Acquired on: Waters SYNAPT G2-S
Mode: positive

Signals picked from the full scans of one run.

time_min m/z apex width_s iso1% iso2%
4.20 311.149 1.2e5 17 15 -
4.20 135.117 3.3e4 17 - -
4.20 193.120 3.0e4 17 - -
4.20 130.050 3.0e4 13 - -
4.20 265.144 2.8e4 17 - -
4.20 254.139 2.1e4 13 - -
4.20 107.086 2.1e4 17 - -
4.20 125.097 2.0e4 17 - -
4.20 153.128 2.0e4 20 - -
4.20 129.067 1.7e4 13 - -
4.20 147.077 1.7e4 13 - -
4.20 247.133 1.6e4 17 - -
4.20 275.128 1.3e4 17 - -
4.20 283.154 1.2e4 24 - -
4.20 295.152 8.7e3 17 - -
4.20 329.159 7.8e3 20 - -
4.20 276.121 6.5e3 13 - -
4.20 231.138 6.1e3 25 - -
4.20 409.182 5.2e3 20 21 -
4.20 118.066 5.0e3 17 - -
4.20 105.070 4.5e3 17 - -
4.20 257.117 4.0e3 33 - -
4.20 199.021 4.0e3 17 - -
4.20 219.138 3.8e3 29 - -
4.20 141.019 3.7e3 29 - -
4.20 163.112 3.6e3 24 - -
4.26 429.173 1.2e5 12 - -
4.26 315.129 1.3e4 20 - -
4.26 286.201 8.7e3 24 - -
4.26 445.140 8.7e3 15 - -
4.26 355.173 3.9e3 22 - -
4.26 149.133 3.7e3 20 - -
4.34 328.212 7.0e3 12 - -
4.34 407.131 6.3e3 32 - -
4.39 193.062 4.2e4 12 - -
4.39 385.119 2.3e4 15 - -
4.39 293.138 1.9e4 12 - -
4.39 184.057 1.9e4 12 - -
4.39 391.133 1.8e4 12 18 -
4.39 400.081 9.1e3 20 - -
4.39 519.256 6.5e3 20 - -
4.39 309.167 5.5e3 20 - -
4.39 172.976 5.3e3 17 - -
4.39 403.089 4.7e3 33 - -
4.39 310.086 4.3e3 33 - -
4.39 299.200 3.6e3 20 - -
4.45 533.235 1.3e4 15 - -
4.45 431.121 7.0e3 24 - -
4.53 330.227 7.2e4 17 - -
4.59 285.185 2.3e4 17 - -
4.59 411.161 3.7e3 17 - -
4.59 291.120 3.6e3 21 - -
4.73 445.110 8.8e3 17 20 -
4.73 249.073 8.7e3 25 - -
4.81 286.201 1.0e6 12 14 -
4.81 303.086 2.3e5 12 15 -
4.81 501.099 9.6e4 20 21 -
4.81 227.127 3.1e4 24 - -
4.81 325.068 2.4e4 24 - -
4.81 517.065 9.9e3 24 - -
4.81 532.028 9.2e3 24 - -
4.81 177.054 8.3e3 15 - -
4.81 153.019 6.9e3 24 - -
4.81 203.107 6.8e3 20 - -
4.81 341.033 5.1e3 24 - -
4.81 199.021 5.0e3 15 - -
4.81 523.081 3.8e3 24 - -
4.87 424.189 9.6e3 12 - -
4.93 591.167 7.0e4 15 25 -
4.93 267.120 6.1e4 15 11 -
4.93 185.096 3.4e4 12 - -
4.93 330.227 2.3e4 28 - -
4.93 461.105 1.6e4 15 - -
4.93 180.102 1.2e4 12 - -
4.93 375.143 6.5e3 8 - -
4.93 283.085 5.6e3 20 - -
4.93 415.135 4.8e3 12 - -
4.93 209.117 4.2e3 15 - -
4.93 113.964 3.9e3 200 - -
4.93 273.112 3.5e3 33 - -
5.01 407.167 4.5e3 17 - -
5.06 429.173 5.2e3 20 - -
5.06 190.933 4.5e3 90 - -
5.06 268.910 4.1e3 73 - -
5.06 137.988 3.9e3 109 11 -
5.06 195.912 3.7e3 122 - -
5.14 497.141 2.3e4 20 - -
5.14 328.211 1.2e4 21 - -
5.14 281.117 9.3e3 20 - -
5.14 299.127 6.3e3 23 - -
5.14 321.109 4.8e3 17 - -
5.20 463.157 1.8e5 20 19 -
5.20 151.076 3.5e4 17 - -
5.20 479.122 2.2e4 25 - -
5.20 240.065 1.9e4 33 - -
5.20 247.133 1.1e4 17 - -
5.20 265.143 8.3e3 28 - -
5.20 297.167 4.4e3 25 - -
5.34 170.060 6.6e4 12 - -
5.34 286.201 2.3e4 16 17 -
5.34 245.080 5.7e3 12 - -
5.34 115.055 3.5e3 16 - -
5.40 247.096 3.7e3 15 - -
5.48 371.167 2.1e4 13 - -
5.48 345.179 6.2e3 28 24 -
5.53 310.201 6.7e4 23 17 -
5.53 455.180 3.5e3 28 - -
5.75 267.121 3.2e4 20 - -
5.75 369.152 6.8e3 20 16 -
5.75 207.101 5.2e3 20 - -
5.81 519.219 4.7e5 20 - -
5.81 330.227 2.1e5 12 - -
5.81 288.217 3.5e4 17 17 -
5.81 356.243 1.6e4 20 - -
5.81 497.236 9.9e3 29 - -
5.81 159.117 7.9e3 17 - -
5.81 365.192 7.8e3 20 - -
5.81 358.258 5.9e3 17 - -
5.81 332.231 4.9e3 42 - -
5.81 128.062 4.8e3 17 - -
5.81 143.086 4.6e3 20 - -
5.81 117.070 4.1e3 17 - -
5.87 565.260 3.9e4 33 26 -
5.87 469.204 3.2e4 16 - -
5.87 431.181 1.6e4 24 - -
5.87 295.206 8.7e3 25 - -
5.87 463.156 7.8e3 16 24 -
5.87 306.097 7.2e3 12 - -
5.87 342.135 5.3e3 20 - -
5.87 303.086 5.1e3 29 - -
5.87 235.169 4.0e3 16 - -
5.95 308.185 8.4e4 17 - -
5.95 253.143 4.3e4 17 - -
5.95 455.223 3.3e4 17 - -
5.95 454.207 3.1e4 20 - -
5.95 476.188 2.1e4 34 - -
5.95 180.102 2.0e4 17 13 -
5.95 435.198 1.4e4 17 - -
5.95 203.107 1.3e4 12 - -
5.95 123.117 9.4e3 25 - -
5.95 533.234 9.0e3 20 - -
5.95 334.199 8.6e3 17 - -
5.95 275.126 8.4e3 17 - -
5.95 249.112 6.5e3 17 - -
5.95 413.214 6.5e3 20 - -
5.95 165.091 6.3e3 25 - -
5.95 263.127 5.4e3 17 - -
5.95 400.269 5.1e3 21 - -
5.95 435.162 5.0e3 29 - -
5.95 151.112 4.1e3 55 - -
5.95 286.201 4.0e3 20 - -
5.95 201.164 3.6e3 21 - -
6.01 229.086 4.4e4 17 - -
6.01 455.187 1.2e4 25 23 -
6.01 273.110 7.3e3 29 - -
6.01 453.208 7.0e3 46 - -
6.01 385.145 5.9e3 25 - -
6.01 411.199 5.3e3 29 - -
6.01 131.086 3.4e3 36 - -
6.09 464.191 1.1e5 29 - -
6.09 563.245 5.1e4 29 - -
6.09 591.167 2.7e4 17 27 -
6.09 145.065 1.8e4 25 - -
6.09 413.177 1.2e4 29 - -
6.09 247.094 9.9e3 22 - -
6.09 409.147 4.2e3 24 - -
6.09 317.211 4.1e3 21 - -
6.09 507.257 3.8e3 33 - -
6.09 282.111 3.7e3 25 - -
6.15 475.246 1.7e4 17 - -
6.15 332.186 9.3e3 24 - -
6.15 449.178 7.8e3 17 - -
6.15 572.303 6.8e3 13 - -
6.15 345.172 6.1e3 17 - -
6.15 317.149 3.9e3 21 - -
6.15 527.244 3.6e3 29 - -
6.24 310.201 2.2e6 16 16 -
6.24 411.162 6.2e4 16 20 -
6.24 457.204 5.3e4 24 - -
6.24 251.128 4.5e4 16 - -
6.24 235.131 1.5e4 16 - -
6.24 464.299 1.5e4 29 - -
6.24 121.101 1.1e4 16 - -
6.24 297.167 9.8e3 29 - -
6.24 149.096 7.7e3 24 - -
6.24 217.032 7.7e3 12 - -
6.24 287.201 7.6e3 29 - -
6.24 269.190 7.1e3 16 - -
6.24 281.136 6.7e3 21 - -
6.24 281.173 5.6e3 24 - -
6.24 195.138 5.0e3 26 - -
6.24 223.169 4.4e3 12 - -
6.24 293.186 4.1e3 46 - -
6.30 300.217 2.0e5 17 16 -
6.30 367.136 3.7e4 12 - -
6.30 288.159 1.5e4 21 - -
6.30 535.250 1.4e4 29 - -
6.30 490.264 1.2e4 17 29 -
6.30 605.255 1.0e4 21 - -
6.30 241.144 1.0e4 12 - -
6.30 271.205 1.0e4 26 - -
6.30 199.021 9.5e3 17 - -
6.30 365.120 9.4e3 21 - -
6.30 253.195 6.3e3 26 - -
6.30 237.110 4.3e3 17 - -
6.30 289.218 4.2e3 34 - -
6.30 395.240 4.1e3 21 - -
6.30 383.167 3.6e3 29 - -
6.30 232.997 3.5e3 21 - -
6.36 336.217 2.7e4 17 - -
6.36 274.144 1.6e4 21 - -
6.36 267.123 1.5e4 38 - -
6.36 295.152 9.8e3 21 - -
6.36 354.227 7.5e3 24 - -
6.36 493.167 6.0e3 21 - -
6.36 296.126 4.0e3 30 - -
6.36 277.141 3.7e3 38 - -
6.44 389.123 1.3e6 14 19 -
6.44 185.097 1.2e6 17 11 1
6.44 429.115 1.2e6 17 19 3
6.44 835.240 8.9e5 14 41 10
6.44 303.236 3.2e5 17 - -
6.44 356.243 9.8e4 14 19 -
6.44 629.169 9.5e4 14 64 -
6.44 170.073 7.0e4 21 16 -
6.44 153.070 6.2e4 17 - -
6.44 152.062 6.1e4 17 - -
6.44 406.125 5.8e4 21 22 -
6.44 141.070 4.5e4 17 - -
6.44 371.112 3.9e4 14 - -
6.44 325.107 3.7e4 21 - -
6.44 445.087 3.6e4 21 22 -
6.44 169.065 3.1e4 21 - -
6.44 154.077 2.9e4 21 - -
6.44 155.085 1.9e4 17 - -
6.44 344.243 1.7e4 21 - -
6.44 305.185 1.7e4 17 22 6
6.44 343.118 1.7e4 14 - -
6.44 142.077 1.5e4 17 - -
6.44 115.055 1.5e4 17 - -
6.44 165.070 1.4e4 14 - -
6.44 385.059 1.2e4 25 - -
6.44 192.081 1.2e4 14 - -
6.44 184.089 1.1e4 14 - -
6.44 255.101 1.1e4 14 - -
6.44 293.136 9.6e3 17 16 -
6.44 213.090 7.3e3 17 - -
6.44 417.101 6.8e3 14 - -
6.44 400.269 6.8e3 12 - -
6.44 223.044 6.5e3 25 - -
6.44 128.062 6.1e3 21 - -
6.44 349.198 4.3e3 21 - -
6.50 231.102 2.3e5 14 - -
6.50 253.084 1.5e5 17 - -
6.50 426.106 1.0e5 17 42 -
6.50 424.160 5.0e4 14 - -
6.50 460.044 5.1e3 17 - -
6.50 429.202 4.5e3 17 - -
6.50 565.155 4.0e3 30 - -
6.58 448.305 7.5e4 17 - -
6.58 605.291 2.7e4 26 - -
6.58 355.262 1.9e4 22 - -
6.58 371.257 1.1e4 26 - -
6.58 279.158 8.3e3 17 - -
6.58 353.247 7.4e3 29 - -
6.58 172.976 4.6e3 34 - -
6.58 153.128 4.1e3 42 - -
6.58 437.177 4.0e3 42 - -
6.58 553.261 3.5e3 34 - -
6.65 314.233 7.1e5 14 16 -
6.65 391.134 1.1e4 29 23 -
6.65 439.192 7.2e3 26 26 -
6.65 595.348 5.4e3 17 - -
6.65 529.261 3.9e3 17 - -
6.73 358.258 8.2e5 16 - -
6.73 695.279 6.5e4 16 - -
6.73 430.294 3.0e4 16 25 -
6.73 446.289 2.5e4 16 - -
6.73 428.279 1.9e4 16 - -
6.73 451.192 1.3e4 24 30 -
6.73 486.282 1.2e4 21 - -
6.73 321.167 6.1e3 16 - -
6.73 121.102 4.9e3 16 - -
6.79 412.284 9.6e4 26 - -
6.79 470.286 5.4e4 21 - -
6.79 357.278 1.7e4 21 - -
6.79 591.312 1.4e4 21 - -
6.79 337.252 1.3e4 17 32 -
6.79 161.133 1.3e4 17 - -
6.79 165.091 9.0e3 38 - -
6.79 328.248 7.4e3 16 23 -
6.79 435.198 6.8e3 17 21 -
6.79 319.242 4.1e3 43 - -
6.79 119.086 4.1e3 21 - -
6.85 441.208 2.7e4 21 - -
6.85 535.286 2.1e4 16 - -
6.85 485.235 1.4e4 24 - -
6.85 453.173 6.6e3 16 - -
6.85 416.202 6.0e3 29 - -
6.85 323.183 4.6e3 25 - -
6.85 373.273 4.1e3 50 - -
6.85 265.178 4.1e3 21 - -
6.85 415.193 3.8e3 62 - -
6.93 467.151 1.1e5 13 - -
6.93 209.117 6.4e4 13 - -
6.93 340.248 2.1e4 17 - -
6.93 369.151 1.8e4 12 - -
6.93 261.109 1.3e4 17 17 -
6.93 251.126 7.6e3 29 - -
6.99 437.213 6.6e4 17 20 -
6.99 255.210 4.2e4 17 - -
6.99 479.224 8.1e3 24 - -
6.99 203.179 6.8e3 17 - -
6.99 393.151 3.8e3 17 - -
7.07 589.296 7.5e3 12 - -
7.07 382.258 5.2e3 58 - -
7.13 414.299 1.5e5 13 25 -
7.13 342.263 2.5e4 17 31 -
7.13 519.248 1.1e4 17 - -
7.13 555.308 1.0e4 20 - -
7.13 339.268 6.7e3 20 - -
7.13 250.178 3.9e3 12 - -
7.21 470.287 2.9e5 24 - -
7.21 355.263 3.2e4 15 - -
7.21 430.294 3.1e4 24 - -
7.21 337.252 8.8e3 29 - -
7.21 512.266 4.9e3 20 - -
7.27 288.290 1.4e5 12 16 -
7.27 185.096 7.0e4 17 13 -
7.27 517.220 1.2e4 12 - -
7.27 513.266 7.3e3 12 - -
7.33 357.278 9.9e3 28 - -
7.33 271.188 4.3e3 12 - -
7.54 416.315 2.0e4 25 - -
7.54 449.250 4.7e3 16 28 -
7.60 251.128 5.6e3 25 - -
7.68 316.321 7.1e4 15 - -
7.68 139.988 4.1e3 134 8 -
7.93 285.204 3.6e3 16 - -
8.01 337.104 5.1e4 13 - -
8.01 307.187 5.5e3 16 - -
8.07 332.331 7.0e3 16 - -
8.15 359.240 8.0e3 23 24 5
8.54 365.135 6.0e4 12 - -
8.62 335.219 8.7e3 15 - -
8.62 269.209 6.5e3 15 - -
8.68 335.125 4.2e4 12 21 -
8.68 351.099 9.2e3 12 18 -
8.68 361.235 6.3e3 25 - -
8.73 301.141 5.9e4 12 - -
9.01 313.214 1.0e4 17 - -
9.01 331.224 8.6e3 12 - -
9.01 375.250 8.6e3 17 - -
9.01 419.276 6.0e3 12 - -
9.29 341.266 6.3e4 16 18 -
9.29 385.292 4.5e4 16 - -
9.29 297.240 4.2e4 12 17 -
9.29 429.318 3.5e4 25 - -
9.29 473.345 1.2e4 16 - -
9.29 369.351 4.2e3 28 31 -
9.42 229.141 5.4e3 191 - -
9.48 311.256 2.7e4 16 19 -
9.48 355.282 1.4e4 16 21 -
9.48 170.097 5.9e3 124 19 -
9.48 799.677 4.0e3 88 53 22
9.56 337.235 1.6e4 12 - -
9.56 173.079 7.2e3 273 - -
9.62 270.279 5.8e3 12 - -
9.62 144.102 4.4e3 96 - -
9.81 325.271 5.3e3 16 - -
9.89 369.297 1.6e4 16 16 -
9.89 413.324 1.3e4 16 - -
9.89 457.350 7.7e3 20 - -
9.94 550.627 5.5e3 16 - -
10.02 217.105 5.1e3 256 - -
10.60 393.297 1.8e4 11 25 -
11.98 610.184 8.1e3 15 53 46
12.19 684.201 5.8e3 16 58 48
12.65 663.452 1.5e4 16 52 -
12.65 685.433 8.9e3 16 - -
12.98 846.752 2.4e4 83 - -
13.17 124.087 1.2e4 258 9 -
13.17 229.141 4.0e3 70 - -
13.25 826.695 8.4e3 15 - -
13.31 575.502 1.7e4 17 38 -
13.31 601.517 1.6e4 17 36 -
13.31 599.502 1.6e4 17 42 -
13.31 847.756 1.4e4 83 - -
13.31 371.162 5.3e3 12 - -
13.31 230.140 4.4e3 20 - -
13.45 101.950 4.1e3 16 - -
13.50 131.931 4.6e3 12 - -
13.50 133.930 3.6e3 16 - -
13.78 113.964 1.8e4 44 - -
13.83 137.988 1.3e4 39 7 -
13.83 112.956 4.1e3 39 - -
13.83 130.967 4.1e3 36 - -
14.05 190.933 1.4e4 39 - -
